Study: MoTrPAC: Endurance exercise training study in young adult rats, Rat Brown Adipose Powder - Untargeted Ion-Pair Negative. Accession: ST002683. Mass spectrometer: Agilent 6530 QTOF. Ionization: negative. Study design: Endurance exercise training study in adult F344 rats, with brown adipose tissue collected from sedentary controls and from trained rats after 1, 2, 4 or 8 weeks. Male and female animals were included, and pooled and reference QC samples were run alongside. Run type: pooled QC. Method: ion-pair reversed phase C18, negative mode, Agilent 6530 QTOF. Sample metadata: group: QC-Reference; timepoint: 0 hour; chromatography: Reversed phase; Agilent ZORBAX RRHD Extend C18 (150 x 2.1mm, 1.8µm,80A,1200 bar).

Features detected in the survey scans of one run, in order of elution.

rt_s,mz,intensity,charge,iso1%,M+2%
226,555.999,1.7e3,-,-,-
227,401.004,2.3e3,-,-,-
227,368.000,1.8e3,-,-,-
228,436.108,5.3e3,-,-,-
228,467.038,2.2e3,-,-,-
228,244.014,2.1e3,-,-,-
229,366.999,3.9e3,-,-,-
229,99.926,3.6e3,-,-,-
229,385.009,2.7e3,-,-,-
229,408.019,2.1e3,-,-,-
229,425.993,2.1e3,-,-,-
229,470.046,2.0e3,-,-,-
229,501.977,1.8e3,-,-,-
229,343.989,1.7e3,-,-,-
230,117.929,3.7e3,-,-,-
230,134.894,2.8e3,-,-,-
230,383.014,2.2e3,-,-,-
230,465.018,1.9e3,-,-,-
230,402.000,1.9e3,-,-,-
231,443.035,4.7e3,1,28,39
231,425.062,4.5e3,-,-,-
231,216.854,4.4e3,-,-,-
231,535.155,3.7e3,-,-,-
231,440.028,2.8e3,1,39,-
231,268.077,2.6e3,-,-,-
231,114.935,2.4e3,-,-,-
231,406.992,1.9e3,-,-,-
232,130.945,5.4e3,-,-,-
232,349.077,4.5e3,-,-,-
232,199.851,3.5e3,-,-,-
232,507.066,2.7e3,-,-,-
232,131.916,2.4e3,-,-,-
232,431.079,1.7e3,-,-,-
234,394.960,2.7e3,-,-,-
235,576.941,3.2e3,-,-,-
235,368.922,2.6e3,-,-,-
235,538.999,2.3e3,-,-,-
235,586.938,1.7e3,-,-,-
236,456.995,3.6e3,-,-,-
236,400.979,3.0e3,-,-,-
236,390.859,2.2e3,-,-,-
236,656.954,2.0e3,-,-,-
236,600.958,1.7e3,-,-,-
237,334.977,2.4e3,-,-,-
237,593.951,2.2e3,-,-,-
237,517.961,1.7e3,-,-,-
237,554.872,1.7e3,-,-,-
238,422.997,4.7e3,-,-,-
238,434.951,3.9e3,-,-,-
238,463.012,3.6e3,-,-,-
238,410.938,2.9e3,-,-,-
238,647.891,1.7e3,-,-,-
238,415.977,1.7e3,-,-,-
239,416.980,3.1e3,-,-,-
239,492.945,2.8e3,-,-,-
239,616.933,2.3e3,-,-,-
239,413.983,2.2e3,-,-,-
239,528.911,1.9e3,-,-,-
239,374.928,1.7e3,-,-,-
240,236.972,5.8e3,-,-,-
240,429.949,4.4e3,1,26,-
240,340.994,3.8e3,-,-,-
240,318.976,2.6e3,-,-,-
240,494.937,2.5e3,-,-,-
240,534.925,2.3e3,-,-,-
240,626.882,1.7e3,-,-,-
240,314.872,1.7e3,-,-,-
240,303.902,1.7e3,-,-,-
241,556.970,4.9e3,1,27,57
241,498.983,4.3e3,-,-,-
241,476.964,3.0e3,-,-,-
241,455.994,2.6e3,-,-,-
241,518.952,2.3e3,-,-,-
241,613.920,2.0e3,-,-,-
241,450.920,1.9e3,-,-,-
241,562.987,1.8e3,-,-,-
241,514.954,1.8e3,-,-,-
241,568.927,1.8e3,-,-,-
241,680.959,1.7e3,-,-,-
242,516.955,4.5e3,-,-,-
242,573.966,2.0e3,-,-,-
242,610.906,1.9e3,-,-,-
242,530.920,1.7e3,-,-,-
242,618.930,1.7e3,-,-,-
242,734.919,1.7e3,-,-,-
242,623.880,1.7e3,1,63,-
243,474.968,5.7e3,-,-,-
243,592.939,2.2e3,-,-,-
244,480.985,5.4e3,-,-,-
244,531.919,3.0e3,-,-,-
244,598.957,2.9e3,1,49,-
244,289.883,2.3e3,-,-,-
244,550.887,2.1e3,-,-,-
244,545.013,1.8e3,-,-,-
245,374.993,6.4e3,-,-,-
245,381.009,6.3e3,-,-,-
245,435.966,3.5e3,-,-,-
245,576.938,3.2e3,-,-,-
245,692.921,1.8e3,-,-,-
246,232.869,4.0e3,-,-,-
246,435.964,3.2e3,-,-,-
246,370.922,2.6e3,-,-,-
246,658.935,2.1e3,-,-,-
246,612.910,1.9e3,-,-,-
246,472.865,1.8e3,-,-,-
246,587.938,1.8e3,-,-,-
246,234.865,1.8e3,-,-,-
246,693.924,1.7e3,-,-,-
247,316.979,5.4e3,-,-,-
247,580.984,2.5e3,-,-,-
247,390.964,2.5e3,-,-,-
247,638.973,2.4e3,-,-,-
247,687.913,2.1e3,-,-,-
247,517.964,2.0e3,-,-,-
247,396.876,1.8e3,-,-,-
248,574.947,3.4e3,-,-,-
248,510.935,2.9e3,-,-,-
248,296.900,2.2e3,-,-,-
248,352.947,2.2e3,-,-,-
248,415.980,1.9e3,-,-,-
248,632.956,1.9e3,-,-,-
248,600.950,1.9e3,-,-,-
249,511.952,4.4e3,-,-,-
249,431.943,2.9e3,-,-,-
249,611.924,2.6e3,-,-,-
249,412.934,2.5e3,-,-,-
249,674.943,2.0e3,-,-,-
249,531.978,2.0e3,-,-,-
249,769.911,1.9e3,-,-,-
249,552.885,1.8e3,-,-,-
249,650.924,1.8e3,-,-,-
249,507.926,1.8e3,-,-,-
249,554.873,1.8e3,-,-,-
249,497.982,1.7e3,-,-,-
250,398.982,6.7e3,-,-,-
250,492.939,2.9e3,-,-,-
250,505.871,2.4e3,-,-,-
250,449.916,2.3e3,-,-,-
250,525.899,2.3e3,-,-,-
250,505.000,2.3e3,-,-,-
250,532.922,2.3e3,-,-,-
250,422.932,1.9e3,-,-,-
250,628.876,1.7e3,-,-,-
250,658.942,1.7e3,-,-,-
250,608.906,1.7e3,-,-,-
251,392.965,5.8e3,-,-,-
251,529.924,4.9e3,-,-,-
251,251.975,2.9e3,-,-,-
251,523.909,1.9e3,-,-,-
251,366.922,1.8e3,-,-,-
251,616.923,1.8e3,-,-,-
251,714.955,1.7e3,-,-,-
251,632.886,1.7e3,-,-,-
252,440.969,2.5e3,-,-,-
252,605.911,2.5e3,-,-,-
252,349.939,1.9e3,-,-,-
252,660.927,1.7e3,-,-,-
252,675.955,1.7e3,-,-,-
253,353.962,2.1e3,-,-,-
253,491.963,1.7e3,-,-,-
255,282.085,2.6e3,-,-,-
256,124.008,3.4e3,-,-,-
257,244.964,1.9e3,-,-,-
258,132.030,7.6e3,-,-,-
258,287.050,5.8e3,-,-,-
258,303.014,3.4e3,-,-,-
258,317.979,3.4e3,-,-,-
258,436.053,2.5e3,-,-,-
258,386.988,2.2e3,-,-,-
258,291.063,1.9e3,-,-,-
258,103.921,1.9e3,-,-,-
259,229.998,4.6e3,-,-,-
259,231.957,4.5e3,-,-,-
259,200.973,2.2e3,-,-,-
259,480.943,2.1e3,-,-,-
260,312.001,1.7e3,-,-,-
262,266.946,5.6e3,-,-,-
263,462.969,2.0e3,-,-,-
264,335.050,4.0e3,-,-,-
264,166.012,2.5e3,-,-,-
264,282.940,1.9e3,-,-,-
265,340.998,2.5e3,-,-,-
265,342.983,2.3e3,-,-,-
265,462.923,1.7e3,-,-,-
267,282.960,2.8e3,-,-,-
267,325.011,2.6e3,-,-,-
267,605.916,1.8e3,-,-,-
268,364.964,3.1e3,-,-,-
268,638.973,2.0e3,-,-,-
269,365.136,3.3e3,-,-,-
269,482.986,2.0e3,-,-,-
269,380.959,2.0e3,-,-,-
270,598.951,1.8e3,-,-,-
270,587.932,1.6e3,-,-,-
271,365.919,7.4e3,-,-,-
271,474.968,5.0e3,-,-,-
271,511.952,4.0e3,-,-,-
271,463.012,2.9e3,-,-,-
271,431.940,2.3e3,-,-,-
271,607.905,1.8e3,-,-,-
271,587.937,1.8e3,-,-,-
271,505.000,1.8e3,-,-,-
271,422.931,1.8e3,-,-,-
272,429.950,4.9e3,-,-,-
272,353.963,2.3e3,-,-,-
272,538.998,1.9e3,-,-,-
272,658.942,1.9e3,-,-,-
272,616.923,1.8e3,-,-,-
272,334.977,1.8e3,-,-,-
272,518.950,1.8e3,-,-,-
272,225.924,1.6e3,-,-,-
273,398.982,5.5e3,-,-,-
273,381.009,4.3e3,-,-,-
273,523.908,2.0e3,-,-,-
273,580.985,1.9e3,-,-,-
273,687.911,1.8e3,-,-,-
274,267.935,5.5e3,-,-,-
274,374.993,4.5e3,-,-,-
274,529.925,4.5e3,-,-,-
274,498.985,3.0e3,-,-,-
274,574.947,2.9e3,-,-,-
274,416.979,2.7e3,-,-,-
274,605.910,2.3e3,-,-,-
274,531.979,1.9e3,-,-,-
274,525.902,1.9e3,-,-,-
274,610.907,1.7e3,-,-,-
274,510.934,1.7e3,-,-,-
275,434.952,3.4e3,-,-,-
275,394.962,2.3e3,-,-,-
275,558.968,2.0e3,-,-,-
275,598.958,1.9e3,-,-,-
275,593.953,1.9e3,-,-,-
276,299.006,6.5e3,-,-,-
276,480.985,4.1e3,1,31,-
276,422.998,3.4e3,-,-,-
276,456.995,3.2e3,-,-,-
276,455.995,2.6e3,-,-,-
276,349.938,2.2e3,-,-,-
276,623.884,2.0e3,-,-,-
276,363.923,2.0e3,-,-,-
276,573.966,1.9e3,-,-,-
276,440.970,1.9e3,-,-,-
277,141.017,7.2e3,-,-,-
277,556.971,3.3e3,-,-,-
277,656.954,2.0e3,-,-,-
277,305.022,1.8e3,-,-,-
277,61.989,1.7e3,-,-,-
279,501.029,3.1e3,-,-,-
279,512.976,2.3e3,-,-,-
279,540.008,1.8e3,-,-,-
280,404.065,6.0e3,-,-,-
280,340.034,5.1e3,-,-,-
280,173.102,3.4e3,-,-,-
280,445.092,3.2e3,-,-,-
280,498.019,2.9e3,-,-,-
280,338.032,2.8e3,-,-,-
280,443.089,2.7e3,-,-,-
280,480.050,2.5e3,-,-,-
280,634.973,2.4e3,-,-,-
280,346.056,2.1e3,-,-,-
280,470.977,2.0e3,-,-,-
280,501.933,1.9e3,-,-,-
280,554.967,1.9e3,-,-,-
280,631.962,1.8e3,-,-,-
280,114.934,1.8e3,-,-,-
280,124.008,1.8e3,-,-,-
280,263.994,1.7e3,-,-,-
281,246.075,7.5e3,1,17,-
281,337.026,6.3e3,-,-,-
281,351.133,6.3e3,-,-,-
281,442.083,5.4e3,-,-,-
281,427.119,4.7e3,-,-,-
281,504.040,4.3e3,1,37,36
281,419.030,4.0e3,-,-,-
281,500.004,3.6e3,-,-,-
281,360.163,3.5e3,-,-,-
281,372.993,3.3e3,-,-,-
281,173.962,2.7e3,-,-,-
281,451.114,2.7e3,-,-,-
281,454.997,2.6e3,-,-,-
281,580.025,2.5e3,-,-,-
281,280.013,2.3e3,-,-,-
281,436.148,2.3e3,-,-,-
281,342.029,2.2e3,-,-,-
281,482.993,2.2e3,-,-,-
281,503.006,2.0e3,-,-,-
281,377.938,2.0e3,-,-,-
281,255.105,1.9e3,-,-,-
281,537.003,1.7e3,-,-,-
281,433.136,1.7e3,-,-,-
281,485.032,1.7e3,-,-,-
281,633.959,1.7e3,-,-,-
282,422.037,4.9e3,1,26,56
282,486.067,3.3e3,-,-,-
282,394.951,3.1e3,1,33,-
282,527.094,2.9e3,-,-,-
282,552.976,2.8e3,-,-,-
282,337.927,2.0e3,-,-,-
282,609.100,2.0e3,-,-,-
282,585.010,2.0e3,-,-,-
282,328.078,2.0e3,-,-,-
282,577.019,1.9e3,-,-,-
282,662.030,1.7e3,-,-,-
283,103.921,2.3e3,-,-,-
283,331.092,2.2e3,-,-,-
283,420.035,2.1e3,-,-,-
288,476.970,2.0e3,-,-,-
290,244.014,1.9e3,-,-,-
293,394.962,1.9e3,-,-,-
295,476.963,2.6e3,-,-,-
296,366.923,1.7e3,-,-,-
297,606.038,1.7e3,-,-,-
298,428.026,4.0e3,-,-,-
298,645.088,1.9e3,-,-,-
298,665.859,1.9e3,-,-,-
299,569.103,3.4e3,-,-,-
299,449.915,2.7e3,-,-,-
299,627.017,1.8e3,-,-,-
299,450.923,1.7e3,-,-,-
299,658.943,1.7e3,-,-,-
300,605.036,4.6e3,-,-,-
300,400.978,2.0e3,-,-,-
301,347.946,4.8e3,-,-,-
301,598.958,1.9e3,-,-,-
301,286.060,1.8e3,-,-,-
301,656.951,1.7e3,-,-,-
302,484.905,2.1e3,-,-,-
302,687.911,1.7e3,-,-,-
303,611.926,2.3e3,-,-,-
303,607.904,1.7e3,-,-,-
304,440.970,1.8e3,-,-,-
304,647.898,1.8e3,-,-,-
304,156.945,1.7e3,-,-,-
306,534.923,1.9e3,-,-,-
306,450.915,1.7e3,-,-,-
308,545.029,1.7e3,-,-,-
309,427.082,4.0e3,-,-,-
309,525.003,3.4e3,1,49,-
310,447.063,4.3e3,-,-,-
310,573.967,2.1e3,-,-,-
310,586.929,1.7e3,-,-,-
311,463.022,3.0e3,-,-,-
311,428.083,2.1e3,-,-,-
311,331.982,2.1e3,-,-,-
311,505.000,2.0e3,-,-,-
312,516.955,3.1e3,-,-,-
312,274.105,2.4e3,-,-,-
312,448.066,2.1e3,-,-,-
312,482.986,1.7e3,-,-,-
313,334.977,2.2e3,-,-,-
313,318.976,1.9e3,-,-,-
313,431.942,1.7e3,-,-,-
314,415.980,2.3e3,-,-,-
315,580.985,1.7e3,-,-,-
316,530.918,1.9e3,-,-,-
317,1122.958,6.0e3,-,-,-
317,1062.020,5.8e3,-,-,-
317,467.035,1.9e3,-,-,-
317,705.883,1.7e3,1,68,-
318,482.983,1.7e3,-,-,-
318,532.921,1.7e3,-,-,-
318,195.051,1.7e3,-,-,-
318,693.926,1.7e3,-,-,-
319,416.980,2.9e3,-,-,-
319,394.958,2.3e3,1,36,-
319,463.013,2.3e3,-,-,-
319,544.978,1.8e3,-,-,-
320,447.922,4.2e3,-,-,-
320,531.920,2.4e3,-,-,-
320,211.959,1.8e3,-,-,-
321,189.957,3.9e3,-,-,-
321,574.948,2.4e3,-,-,-
321,704.909,1.9e3,-,-,-
321,530.926,1.8e3,-,-,-
321,465.918,1.7e3,-,-,-
324,375.019,2.6e3,-,-,-
324,497.983,2.0e3,-,-,-
324,527.916,1.9e3,-,-,-
325,445.917,1.8e3,-,-,-
326,135.030,2.5e3,-,-,-
326,546.921,1.7e3,-,-,-
326,448.921,1.7e3,-,-,-
327,293.019,1.9e3,-,-,-
328,730.202,2.7e3,-,-,-
328,748.126,2.5e3,-,-,-
328,462.925,2.0e3,-,-,-
330,367.915,3.7e3,-,-,-
331,491.964,2.5e3,-,-,-
332,372.964,4.8e3,-,-,-
332,431.026,2.4e3,-,-,-
332,373.992,1.9e3,-,-,-
332,437.045,1.8e3,-,-,-
332,409.960,1.7e3,-,-,-
332,467.972,1.7e3,-,-,-
333,355.041,3.6e3,-,-,-
333,388.978,2.8e3,-,-,-
333,453.009,2.8e3,-,-,-
333,390.969,2.6e3,-,-,-
333,445.990,1.7e3,-,-,-
334,422.931,3.2e3,-,-,-
